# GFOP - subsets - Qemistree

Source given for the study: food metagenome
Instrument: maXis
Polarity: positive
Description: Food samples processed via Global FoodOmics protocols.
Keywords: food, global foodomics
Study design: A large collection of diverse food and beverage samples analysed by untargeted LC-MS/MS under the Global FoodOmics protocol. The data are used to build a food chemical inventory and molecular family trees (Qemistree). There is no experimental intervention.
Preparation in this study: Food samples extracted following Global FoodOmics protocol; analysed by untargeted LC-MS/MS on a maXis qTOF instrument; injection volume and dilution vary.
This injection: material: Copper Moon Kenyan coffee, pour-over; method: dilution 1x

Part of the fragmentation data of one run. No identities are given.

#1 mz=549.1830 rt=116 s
strong (>30%): 195.0874
medium (5-30%): 163.0388 196.0900

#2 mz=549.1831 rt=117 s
strong (>30%): 195.0873
medium (5-30%): 163.0388 196.0905

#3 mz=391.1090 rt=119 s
strong (>30%): 195.0873
medium (5-30%): 138.0658 196.0899

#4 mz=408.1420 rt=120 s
strong (>30%): 195.0878 217.0696 232.0723 241.0764
medium (5-30%): 138.0685 166.0451 175.0511 194.0813 204.0622 210.0780 223.0654 235.0809 269.0559 273.0500 287.0681 320.1068
weak (<5%): 149.0823 153.0421 195.0495 196.0915 218.0717

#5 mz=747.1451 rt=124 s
strong (>30%): 377.0841 391.1010
medium (5-30%): 163.0398 177.0546 197.0394 199.0404 215.0520 373.0878 378.0906 392.1027 393.1093 411.0628 429.0692 573.0941 747.1409

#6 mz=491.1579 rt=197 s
strong (>30%): 137.0223 189.0546
medium (5-30%): 137.0578 138.0258 161.0576 163.0393 190.0585 207.0645 210.1119 242.0588 257.0823 258.0768 271.0955 299.0946
weak (<5%): 111.0422 139.0300 302.1011 489.2227

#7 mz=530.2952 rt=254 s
strong (>30%): 163.0386 177.0550
medium (5-30%): 145.0282 178.0571

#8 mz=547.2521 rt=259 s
strong (>30%): 547.2524
medium (5-30%): 120.0812 163.0368 189.0590 245.0623 311.0847 313.1120 545.1915 545.2490

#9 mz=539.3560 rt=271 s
strong (>30%): 86.0967 296.1622 381.2499 409.2439
medium (5-30%): 87.0988 131.1164 155.0822 163.0375 183.0784 199.1812 227.1739 268.1660 297.1666 382.2502 410.2494 411.2558 522.3375
weak (<5%): 84.0444 269.1669

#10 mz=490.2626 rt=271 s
strong (>30%): 147.0434 329.1746 490.2639
medium (5-30%): 163.0384 194.0883 237.1255 293.1551 307.1735 308.1789 311.1631 330.1803
weak (<5%): 147.0822 149.0622 202.0844 241.0866 285.1854 312.1623 346.1417 406.2357 487.1230 488.1531

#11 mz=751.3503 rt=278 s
strong (>30%): 751.3501
weak (<5%): 85.0661 163.0382 166.0907 177.0516 247.1165 248.1208 448.1732 449.1648 748.3113 748.3538

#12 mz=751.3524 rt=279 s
strong (>30%): 751.3524
medium (5-30%): 163.0367 749.2728
weak (<5%): 286.1711

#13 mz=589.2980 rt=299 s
strong (>30%): 589.2980
medium (5-30%): 163.0376 558.0083 587.2832

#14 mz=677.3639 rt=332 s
strong (>30%): 677.3628
medium (5-30%): 422.2155 425.2111 494.2736

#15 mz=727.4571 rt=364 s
strong (>30%): 313.1768 394.2348 412.2447 483.2803
medium (5-30%): 72.0783 171.1089 185.1276 245.1846 295.1671 366.2401 384.2474 385.2480 395.2359 396.2467 413.2433 484.2850 596.3732

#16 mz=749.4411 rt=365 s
strong (>30%): 749.4423
medium (5-30%): 636.3588
weak (<5%): 523.2775 590.3527 637.3625 705.4152

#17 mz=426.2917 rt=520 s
strong (>30%): 426.2912
medium (5-30%): 281.1347 365.1935

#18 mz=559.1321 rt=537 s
strong (>30%): 559.1320
medium (5-30%): 223.0661 227.0430 299.0640 301.0552 357.0695
weak (<5%): 224.0621 225.0468 226.0437 287.0061 300.0581 355.0765 356.0786 358.0622

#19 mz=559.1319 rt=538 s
strong (>30%): 559.1310
medium (5-30%): 225.0475 287.0046 299.0640 301.0591 357.0681
weak (<5%): 227.0391 286.0100 300.0635

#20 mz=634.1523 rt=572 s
strong (>30%): 634.1479
medium (5-30%): 302.0577 355.0704 357.0691 358.0652
weak (<5%): 223.0602 225.0394 225.0628 226.0606 286.0172 287.0087 299.0601 301.0640 356.0797 360.0303 361.0246 362.0261

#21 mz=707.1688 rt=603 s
strong (>30%): 707.1683
medium (5-30%): 223.0614 299.0609 301.0612 355.0670 356.0690 357.0683 359.0320 361.0256
weak (<5%): 167.0557 224.0622 225.0562 226.0441 285.0123 286.0087 287.0100 297.0843 300.0668 358.0646 360.0315 373.0985 431.0855

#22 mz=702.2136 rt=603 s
strong (>30%): 223.0628 285.0107 299.0623 355.0698 356.0715 359.0272 371.1013
medium (5-30%): 167.0533 224.0632 225.0426 226.0408 281.0487 297.0832 300.0604 301.0590 357.0668 360.0304 361.0254 372.1021 373.0865 429.0881 431.0845

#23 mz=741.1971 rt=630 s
strong (>30%): 299.0608 359.0271
medium (5-30%): 149.0446 167.0555 168.0560 221.0860 225.0433 239.0955 240.0959 281.0528 285.0076 300.0619 301.0590 341.0166 344.9765 355.0694 356.0682 360.0277 361.0285 415.0377 416.0370 429.0876

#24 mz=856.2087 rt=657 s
strong (>30%): 357.0684 856.2094
medium (5-30%): 190.9004 223.0634 285.0134 287.0069 299.0620 300.0641 301.0588 355.0708 356.0723 358.0714 359.0324 360.0259 361.0255 362.0258 371.1046 372.1022 373.0989 429.0880 430.0875 431.0881

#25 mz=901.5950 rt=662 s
strong (>30%): 901.5948
medium (5-30%): 200.1208
weak (<5%): 417.2461 533.3383 591.3691 649.4127 765.5037

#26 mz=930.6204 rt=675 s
strong (>30%): 930.6187
medium (5-30%): 200.1227 707.4526 765.4908
weak (<5%): 417.2449 475.2869 476.2899 533.3389 592.3796 649.4150 823.5267 928.1456 928.6363

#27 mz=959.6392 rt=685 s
strong (>30%): 959.6387
medium (5-30%): 649.4075 765.4924 957.1583
weak (<5%): 203.1270 307.2671 475.2867 533.3246 823.5300 881.5772 955.6473 957.6584

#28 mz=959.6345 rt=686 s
strong (>30%): 959.6387
medium (5-30%): 200.1226 475.2903 591.3719 649.4136 707.4527 957.1624
weak (<5%): 87.0445 307.2545 417.2536 765.4904 823.5405 957.6456

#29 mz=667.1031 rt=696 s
strong (>30%): 667.1044
medium (5-30%): 417.2408 533.3283 597.3857 651.7703
weak (<5%): 423.2671

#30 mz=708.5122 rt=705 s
strong (>30%): 495.2669 551.3292 607.3917 608.3958 663.4563 664.4576
medium (5-30%): 439.2032 496.2686 497.2675 552.3330 553.3335 609.3954 665.4634 705.4627
